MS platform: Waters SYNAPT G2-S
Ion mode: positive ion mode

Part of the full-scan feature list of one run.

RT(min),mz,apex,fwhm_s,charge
1.81,1003.200,1.7e3,17,-
1.81,183.075,1.6e3,13,-
1.81,241.107,1.6e3,7,-
1.81,379.171,1.6e3,22,-
1.81,719.519,1.5e3,18,-
1.81,400.376,1.2e3,20,-
1.81,346.220,1.2e3,13,-
1.83,361.007,8.1e3,8,-
1.83,399.103,4.3e3,10,-
1.83,375.101,3.9e3,7,-
1.83,345.031,3.1e3,14,-
1.83,190.107,3.0e3,11,-
1.83,223.060,2.9e3,35,-
1.83,867.678,2.4e3,38,-
1.83,465.192,2.1e3,16,-
1.83,713.211,2.1e3,61,-
1.83,423.139,1.8e3,6,-
1.83,943.695,1.8e3,28,-
1.83,445.289,1.6e3,35,-
1.83,753.470,1.5e3,11,-
1.83,364.101,1.4e3,4,-
1.83,152.070,1.4e3,7,-
1.83,363.007,1.4e3,12,-
1.83,693.337,1.3e3,16,-
1.83,245.156,1.3e3,8,-
1.83,637.463,1.3e3,6,-
1.84,802.227,5.7e3,24,1
1.84,304.982,3.1e3,11,-
1.84,437.059,2.6e3,9,-
1.84,453.207,2.5e3,40,-
1.84,221.045,1.8e3,9,-
1.84,421.085,1.6e3,6,-
1.84,850.777,1.5e3,17,-
1.84,346.345,1.3e3,19,-
1.84,423.197,1.2e3,18,-
1.84,363.371,1.2e3,9,-
1.86,358.148,9.3e3,8,1
1.86,428.012,8.6e3,10,1
1.86,417.032,6.1e3,9,-
1.86,320.074,4.3e3,9,-
